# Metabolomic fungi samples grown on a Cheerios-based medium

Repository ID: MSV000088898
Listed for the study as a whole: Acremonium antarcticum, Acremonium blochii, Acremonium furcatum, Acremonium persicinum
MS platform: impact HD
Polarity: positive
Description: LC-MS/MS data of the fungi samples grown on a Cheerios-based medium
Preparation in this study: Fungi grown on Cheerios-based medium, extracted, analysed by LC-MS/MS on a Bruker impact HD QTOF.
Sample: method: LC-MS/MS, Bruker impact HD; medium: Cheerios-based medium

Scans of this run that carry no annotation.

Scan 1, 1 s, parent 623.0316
> (289.9431 98)
> (329.9575 67)
> (331.9527 155)
> (351.9599 117)
> (393.9699 282)
> (413.9775 179)
> (415.9732 178)
> (455.9866 215)
> (475.9926 286)
> (477.9879 394)
> (540.0053 999)
> (541.0085 120)
> (558.0166 351)
> (623.0328 744)

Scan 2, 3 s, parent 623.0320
> (289.9409 45)
> (331.9538 72)
> (351.9589 62)
> (393.9703 165)
> (413.9767 78)
> (415.9710 91)
> (455.9875 127)
> (457.9819 61)
> (475.9942 205)
> (477.9872 312)
> (540.0046 780)
> (541.0062 79)
> (558.0160 284)
> (623.0312 999)

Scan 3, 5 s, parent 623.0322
> (289.9414 44)
> (290.9277 55)
> (331.9509 104)
> (351.9597 85)
> (393.9695 140)
> (413.9771 102)
> (415.9717 174)
> (455.9896 143)
> (475.9958 175)
> (477.9885 321)
> (540.0062 816)
> (541.0073 95)
> (558.0156 297)
> (623.0322 999)

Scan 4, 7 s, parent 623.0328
> (331.9520 108)
> (351.9612 79)
> (353.9552 49)
> (393.9701 155)
> (413.9757 90)
> (415.9709 121)
> (455.9866 153)
> (457.9828 68)
> (475.9940 203)
> (477.9886 346)
> (540.0050 823)
> (541.0096 87)
> (558.0168 292)
> (623.0313 999)

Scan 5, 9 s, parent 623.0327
> (287.9488 40)
> (331.9525 90)
> (351.9579 56)
> (393.9692 156)
> (413.9752 96)
> (415.9719 91)
> (455.9881 145)
> (457.9850 45)
> (475.9921 168)
> (477.9906 300)
> (540.0054 754)
> (541.0103 103)
> (558.0171 267)
> (623.0327 999)

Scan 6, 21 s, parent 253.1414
> (97.0641 53)
> (105.0751 54)
> (119.0867 116)
> (121.0665 61)
> (123.0795 219)
> (136.0609 999)
> (137.0606 128)
> (137.0948 127)
> (151.1100 47)
> (153.0524 57)
> (162.9673 83)
> (179.1050 76)
> (253.1398 97)

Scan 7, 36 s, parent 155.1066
> (85.0116 52)
> (112.0212 391)
> (113.0290 999)
> (120.0075 50)
> (138.0166 54)
> (140.0161 123)

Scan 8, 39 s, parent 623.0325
> (204.9750 40)
> (331.9528 92)
> (351.9597 70)
> (393.9713 170)
> (413.9778 93)
> (415.9716 97)
> (455.9866 179)
> (457.9823 72)
> (475.9934 155)
> (477.9880 352)
> (540.0062 819)
> (541.0073 97)
> (558.0168 267)
> (623.0320 999)

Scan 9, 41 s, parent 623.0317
> (289.9418 64)
> (331.9553 127)
> (351.9588 66)
> (393.9704 189)
> (413.9768 114)
> (415.9709 126)
> (455.9874 158)
> (457.9836 65)
> (475.9929 194)
> (477.9876 341)
> (540.0054 889)
> (541.0104 128)
> (558.0160 264)
> (623.0319 999)

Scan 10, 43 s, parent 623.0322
> (331.9540 76)
> (351.9588 65)
> (393.9699 190)
> (395.9678 61)
> (413.9755 136)
> (415.9740 122)
> (455.9854 131)
> (457.9821 54)
> (475.9942 166)
> (477.9883 304)
> (540.0057 861)
> (541.0091 139)
> (558.0158 270)
> (623.0333 999)

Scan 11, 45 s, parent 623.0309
> (290.9249 39)
> (329.9579 42)
> (331.9517 79)
> (351.9599 68)
> (393.9715 141)
> (413.9733 104)
> (415.9721 111)
> (455.9882 110)
> (475.9943 163)
> (477.9873 311)
> (540.0051 761)
> (541.0089 96)
> (558.0164 240)
> (623.0309 999)

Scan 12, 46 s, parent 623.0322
> (289.9445 49)
> (331.9551 68)
> (353.9584 53)
> (393.9715 202)
> (413.9753 101)
> (415.9742 107)
> (455.9873 179)
> (457.9850 54)
> (475.9927 234)
> (477.9879 352)
> (540.0070 992)
> (541.0095 87)
> (558.0174 323)
> (623.0318 999)

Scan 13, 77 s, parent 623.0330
> (289.9416 49)
> (331.9542 95)
> (351.9612 60)
> (393.9707 135)
> (413.9773 123)
> (415.9701 138)
> (455.9910 163)
> (457.9853 61)
> (475.9928 167)
> (477.9896 292)
> (540.0070 802)
> (541.0108 125)
> (558.0181 333)
> (623.0311 999)

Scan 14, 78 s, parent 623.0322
> (269.9386 45)
> (289.9450 46)
> (331.9583 95)
> (351.9578 73)
> (393.9728 141)
> (413.9768 111)
> (415.9729 91)
> (455.9880 156)
> (475.9957 169)
> (477.9910 254)
> (540.0050 789)
> (541.0082 108)
> (558.0167 248)
> (623.0320 999)

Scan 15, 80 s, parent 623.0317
> (289.9432 76)
> (331.9544 79)
> (351.9595 68)
> (393.9707 144)
> (413.9773 91)
> (415.9719 77)
> (455.9879 118)
> (475.9935 204)
> (477.9906 275)
> (540.0063 742)
> (541.0076 102)
> (558.0148 276)
> (559.0215 47)
> (623.0306 999)

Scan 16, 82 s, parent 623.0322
> (289.9443 48)
> (331.9527 93)
> (351.9599 88)
> (393.9704 217)
> (413.9766 103)
> (415.9694 106)
> (455.9860 150)
> (457.9856 79)
> (475.9921 156)
> (477.9911 287)
> (540.0060 891)
> (541.0095 80)
> (558.0156 312)
> (623.0312 999)

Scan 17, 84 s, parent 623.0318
> (125.9904 53)
> (331.9534 107)
> (351.9596 91)
> (393.9711 196)
> (413.9772 107)
> (415.9731 89)
> (455.9868 181)
> (475.9926 239)
> (477.9880 301)
> (478.9890 53)
> (540.0074 808)
> (541.0060 124)
> (558.0172 306)
> (623.0320 999)

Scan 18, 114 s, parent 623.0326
> (291.9375 48)
> (331.9537 90)
> (351.9603 63)
> (393.9703 123)
> (413.9777 109)
> (415.9731 112)
> (455.9885 112)
> (457.9864 44)
> (475.9940 159)
> (477.9888 257)
> (540.0069 785)
> (541.0099 107)
> (558.0162 223)
> (623.0309 999)

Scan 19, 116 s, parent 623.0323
> (289.9423 72)
> (331.9543 76)
> (351.9616 78)
> (393.9687 152)
> (413.9748 115)
> (415.9702 107)
> (455.9869 144)
> (457.9847 45)
> (475.9948 190)
> (477.9874 340)
> (540.0059 801)
> (541.0072 80)
> (558.0147 288)
> (623.0316 999)

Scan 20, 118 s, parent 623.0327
> (331.9558 71)
> (351.9594 83)
> (373.9689 52)
> (393.9708 168)
> (413.9747 113)
> (415.9747 90)
> (455.9899 158)
> (457.9835 60)
> (475.9925 124)
> (477.9902 282)
> (540.0059 798)
> (541.0092 104)
> (558.0176 266)
> (623.0331 999)

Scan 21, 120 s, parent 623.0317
> (290.9261 56)
> (331.9504 89)
> (351.9620 76)
> (393.9702 204)
> (413.9780 96)
> (415.9742 122)
> (455.9851 173)
> (475.9948 150)
> (477.9871 317)
> (478.9931 58)
> (540.0049 865)
> (541.0087 89)
> (558.0155 276)
> (623.0324 999)

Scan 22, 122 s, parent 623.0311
> (289.9435 53)
> (331.9517 92)
> (351.9606 52)
> (393.9689 183)
> (413.9749 70)
> (415.9709 113)
> (455.9882 152)
> (457.9841 64)
> (475.9911 150)
> (477.9892 293)
> (540.0060 712)
> (541.0091 94)
> (558.0194 249)
> (623.0330 999)

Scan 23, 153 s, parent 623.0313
> (289.9436 56)
> (331.9520 67)
> (351.9625 55)
> (393.9701 122)
> (413.9759 125)
> (415.9731 125)
> (455.9859 115)
> (475.9937 157)
> (477.9908 347)
> (540.0060 896)
> (541.0070 76)
> (558.0138 216)
> (623.0331 999)

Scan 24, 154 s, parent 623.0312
> (289.9451 55)
> (331.9522 86)
> (351.9594 82)
> (393.9706 135)
> (395.9664 52)
> (413.9758 97)
> (415.9713 109)
> (455.9884 147)
> (475.9906 159)
> (477.9886 309)
> (540.0055 816)
> (541.0077 93)
> (558.0153 223)
> (623.0314 999)

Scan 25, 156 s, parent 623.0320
> (289.9417 58)
> (331.9495 77)
> (351.9618 91)
> (373.9616 53)
> (393.9721 143)
> (413.9756 132)
> (415.9702 115)
> (455.9857 141)
> (475.9930 239)
> (477.9885 386)
> (540.0044 940)
> (541.0063 103)
> (558.0191 272)
> (623.0319 999)

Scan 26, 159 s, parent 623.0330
> (289.9416 49)
> (331.9536 61)
> (351.9585 55)
> (393.9711 140)
> (413.9769 90)
> (415.9729 105)
> (455.9854 131)
> (475.9935 123)
> (477.9893 302)
> (540.0064 754)
> (541.0089 90)
> (558.0161 197)
> (559.0209 42)
> (623.0319 999)

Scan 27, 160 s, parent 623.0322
> (289.9438 61)
> (331.9509 69)
> (351.9603 106)
> (393.9701 166)
> (413.9781 132)
> (415.9700 114)
> (455.9866 189)
> (457.9809 47)
> (475.9961 154)
> (477.9887 289)
> (540.0052 852)
> (541.0109 82)
> (558.0167 313)
> (623.0330 999)

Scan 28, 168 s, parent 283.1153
> (92.0493 669)
> (108.0441 999)
> (110.0599 61)
> (130.0164 133)
> (156.0110 823)

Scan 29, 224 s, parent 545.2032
> (95.0480 301)
> (137.0586 196)
> (155.0710 340)
> (179.0331 234)
> (181.0487 164)
> (191.0682 174)
> (217.0889 186)
> (247.0969 999)
> (248.1008 139)
> (249.1132 173)
> (263.0923 225)
> (265.1076 442)
> (481.1837 129)
> (543.3179 728)

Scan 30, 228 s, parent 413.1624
> (95.0488 999)
> (137.0591 375)
> (165.0555 208)
> (210.0700 217)
> (211.0709 193)
> (212.0812 239)
> (253.1921 193)
> (255.0657 206)
> (263.1060 277)
> (277.1212 260)
> (305.1155 247)
> (306.1243 295)
> (307.1316 277)
> (395.1476 291)

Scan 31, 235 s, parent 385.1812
> (95.0484 409)
> (121.0626 87)
> (137.0583 97)
> (175.0780 118)
> (181.0479 133)
> (188.0798 178)
> (189.0899 116)
> (217.0493 999)
> (217.0834 97)
> (235.0604 700)
> (243.1380 226)
> (245.0804 307)
> (246.0839 110)
> (255.1203 200)

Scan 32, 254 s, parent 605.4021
> (86.0966 128)
> (95.0483 127)
> (181.1331 589)
> (209.1277 781)
> (282.1814 999)
> (310.1757 460)
> (322.2138 614)
> (350.2449 146)
> (378.2393 186)
> (395.2666 173)
> (421.2804 220)
> (423.2619 247)
> (494.2979 186)
> (579.3879 215)

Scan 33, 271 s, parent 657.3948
> (95.0492 95)
> (123.0419 86)
> (137.0583 120)
> (181.0837 122)
> (249.1132 93)
> (305.1345 205)
> (397.0779 176)
> (415.0940 336)
> (416.0971 93)
> (447.1182 113)
> (623.2739 230)
> (624.2764 99)
> (655.3033 999)
> (657.3931 446)

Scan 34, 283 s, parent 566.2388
> (95.0484 70)
> (123.0806 42)
> (181.0480 50)
> (209.0766 40)
> (235.1236 58)
> (249.1118 54)
> (262.1109 46)
> (272.1288 120)
> (275.1154 115)
> (300.1226 49)
> (303.1121 88)
> (318.1337 999)
> (319.1372 196)
> (566.2394 142)

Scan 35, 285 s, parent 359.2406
> (95.0490 345)
> (135.0449 423)
> (153.0377 262)
> (161.0962 199)
> (165.0533 357)
> (189.0922 230)
> (203.1041 196)
> (205.0866 175)
> (217.0887 999)
> (218.1019 351)
> (245.0921 187)
> (259.1348 234)
> (287.1277 966)
> (359.2428 894)

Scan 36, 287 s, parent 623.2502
> (95.0484 174)
> (123.0785 91)
> (193.0855 123)
> (273.1119 128)
> (331.9552 101)
> (393.9704 235)
> (413.9767 139)
> (415.9740 132)
> (455.9892 106)
> (475.9940 183)
> (477.9898 364)
> (540.0041 999)
> (541.0067 89)
> (558.0143 346)

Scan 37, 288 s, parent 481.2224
> (95.0488 344)
> (165.0543 236)
> (205.1218 155)
> (215.1059 103)
> (233.1166 999)
> (234.1194 146)
> (270.0761 204)
> (306.2789 316)
> (307.2778 84)
> (337.2743 363)
> (338.2786 177)
> (460.2469 116)
> (478.2580 169)
> (479.2637 89)

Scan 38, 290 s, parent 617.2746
> (95.0489 204)
> (181.0490 119)
> (181.0851 41)
> (241.1222 999)
> (242.1259 182)
> (249.1125 291)

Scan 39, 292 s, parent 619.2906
> (95.0492 42)
> (181.0492 41)
> (241.1223 999)
> (242.1263 216)
> (251.1284 125)
> (259.0964 60)
> (369.1700 44)
> (491.2433 126)
> (540.0076 54)

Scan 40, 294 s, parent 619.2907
> (95.0489 118)
> (181.0478 100)
> (241.1226 999)
> (242.1259 199)
> (249.1124 149)
> (331.9524 96)
> (393.9704 135)
> (413.9729 82)
> (415.9714 124)
> (455.9881 126)
> (475.9937 196)
> (477.9923 255)
> (540.0049 824)
> (558.0146 250)

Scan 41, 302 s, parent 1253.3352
> (95.0482 231)
> (185.0523 297)
> (197.0882 124)
> (249.1113 999)
> (250.1180 141)
> (265.1072 324)
> (312.1329 114)
> (429.1912 161)
> (479.2054 141)
> (493.1396 181)
> (513.2160 228)
> (659.1710 138)
> (677.1830 360)
> (678.1800 174)

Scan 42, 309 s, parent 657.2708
> (95.0483 999)
> (135.0439 151)
> (137.0585 343)
> (147.0812 148)
> (181.0494 199)
> (193.0854 962)
> (231.1004 268)
> (273.1135 400)
> (310.1599 183)
> (353.1412 189)
> (451.1768 234)
> (545.2130 258)
> (595.2717 463)
> (596.2732 198)

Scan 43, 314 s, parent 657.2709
> (95.0492 999)
> (137.0584 238)
> (175.0750 176)
> (193.0857 450)
> (231.1013 188)
> (273.1118 346)
> (299.0934 136)
> (310.1573 115)
> (451.1778 155)
> (501.2269 132)
> (527.2054 132)
> (545.2178 170)
> (595.2702 340)
> (596.2735 146)

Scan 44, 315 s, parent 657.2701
> (95.0493 999)
> (137.0592 235)
> (163.0384 146)
> (175.0754 174)
> (181.0520 165)
> (193.0854 552)
> (231.1020 317)
> (273.1124 486)
> (451.1761 193)
> (501.2281 130)
> (527.2053 186)
> (545.2178 199)
> (595.2689 348)
> (596.2716 136)

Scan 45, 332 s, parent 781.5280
> (97.0642 80)
> (111.0798 94)
> (123.0426 112)
> (123.0795 75)
> (141.0915 82)
> (179.0694 72)
> (181.0830 73)
> (184.0734 466)
> (209.0822 90)
> (237.1126 114)
> (265.1074 85)
> (267.1290 68)
> (295.1489 84)
> (781.5277 999)

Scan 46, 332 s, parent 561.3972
> (97.0643 82)
> (123.0411 146)
> (123.0798 115)
> (135.1149 75)
> (137.0574 75)
> (139.0718 79)
> (169.0858 85)
> (177.0900 79)
> (181.0840 100)
> (197.0777 119)
> (223.0924 84)
> (329.1564 77)
> (505.2925 72)
> (561.3966 999)

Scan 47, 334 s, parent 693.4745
> (111.0794 182)
> (123.0407 234)
> (137.0572 174)
> (163.0751 149)
> (181.0865 241)
> (193.0843 170)
> (209.0776 190)
> (223.0910 181)
> (237.1088 253)
> (251.1277 148)
> (253.1031 191)
> (329.1565 171)
> (355.2834 249)
> (693.4732 999)

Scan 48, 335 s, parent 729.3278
> (95.0485 374)
> (220.0838 313)
> (231.1025 467)
> (233.1166 212)
> (273.1122 240)
> (287.1260 245)
> (303.2687 966)
> (305.1349 999)
> (359.2950 497)
> (377.3046 287)
> (385.1650 246)
> (402.3370 232)
> (428.3192 259)
> (617.2728 239)

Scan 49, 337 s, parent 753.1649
> (197.0919 999)
> (198.0949 100)
> (232.0992 75)
> (233.1061 48)
> (312.1346 116)
> (411.1815 151)
> (412.1842 45)
> (429.1930 70)
> (607.2676 42)
> (671.2101 63)
> (689.2228 42)

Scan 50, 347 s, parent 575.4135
> (121.0634 51)
> (123.0422 89)
> (123.0788 57)
> (137.0562 60)
> (181.0822 103)
> (195.1008 101)
> (197.0756 57)
> (237.1075 58)
> (239.1260 59)
> (313.1627 66)
> (329.1545 102)
> (573.2881 53)
> (573.4037 68)
> (575.4136 999)

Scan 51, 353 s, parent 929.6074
> (123.0409 49)
> (474.2837 481)
> (475.2847 149)
> (476.2982 999)
> (477.3030 337)
> (478.3019 57)

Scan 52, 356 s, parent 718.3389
> (95.0486 348)
> (181.0483 117)
> (181.0841 68)
> (207.0644 52)
> (211.1117 55)
> (222.1259 69)
> (239.1060 107)
> (249.1121 999)
> (250.1149 165)
> (281.1559 58)
> (323.1660 46)
> (351.1602 56)
> (452.2208 66)
> (470.2354 45)

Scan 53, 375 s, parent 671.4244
> (123.0411 56)
> (137.0564 31)
> (195.0988 30)
> (197.0768 24)
> (237.1086 29)
> (255.1209 25)
> (329.1548 23)
> (360.2139 402)
> (361.2162 82)
> (407.2410 365)
> (408.2443 92)
> (615.3626 48)
> (669.4052 31)
> (671.4247 999)

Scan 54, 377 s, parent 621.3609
> (393.9691 20)
> (413.9740 29)
> (415.9768 26)
> (455.9832 27)
> (475.9925 35)
> (477.9875 73)
> (519.2950 48)
> (521.3077 78)
> (540.0070 170)
> (541.0072 23)
> (558.0187 51)
> (565.2997 27)
> (619.4451 27)
> (621.3617 999)

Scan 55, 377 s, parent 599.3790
> (169.0490 222)
> (230.1176 544)
> (232.1333 821)
> (257.0809 312)
> (260.1281 173)
> (276.1225 732)
> (294.1346 335)
> (303.1606 167)
> (304.1171 417)
> (322.1291 999)
> (331.1549 705)
> (349.1653 185)
> (378.1928 229)
> (548.3196 264)

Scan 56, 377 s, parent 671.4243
> (123.0420 116)
> (181.0826 82)
> (195.0989 70)
> (255.1219 69)
> (329.1574 64)
> (360.2145 799)
> (361.2188 221)
> (375.1910 83)
> (376.1922 133)
> (407.2401 887)
> (408.2447 197)
> (449.2683 91)
> (450.2679 197)
> (671.4247 999)

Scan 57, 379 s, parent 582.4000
> (169.0492 166)
> (179.0340 318)
> (204.1382 247)
> (230.1171 999)
> (231.1212 176)
> (232.1334 848)
> (248.1287 201)
> (258.1122 202)
> (276.1232 798)
> (277.1259 159)
> (294.1339 263)
> (302.1026 576)
> (304.1180 333)
> (322.1289 437)

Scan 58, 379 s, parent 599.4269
> (123.0406 154)
> (179.0342 120)
> (181.0831 91)
> (209.0768 113)
> (230.1177 370)
> (276.1224 269)
> (302.1014 228)
> (320.1115 83)
> (329.1579 138)
> (332.1865 127)
> (472.2323 89)
> (528.2914 93)
> (546.3033 999)
> (547.3090 202)

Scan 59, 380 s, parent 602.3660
> (123.0406 42)
> (123.0788 33)
> (209.0788 30)
> (237.0909 46)
> (251.1050 39)
> (255.1201 39)
> (279.1029 37)
> (279.1577 33)
> (329.1554 33)
> (353.1747 72)
> (546.3044 104)
> (547.3107 52)
> (548.3173 55)
> (602.3664 999)

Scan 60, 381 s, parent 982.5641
> (123.0421 201)
> (303.2673 735)
> (305.1345 999)
> (331.2999 205)
> (359.2942 356)
> (376.3246 180)
> (377.3082 168)
> (385.1801 166)
> (732.4440 455)
> (733.4482 189)
> (964.5566 292)
> (979.5947 220)
> (980.5997 185)
> (982.5676 386)
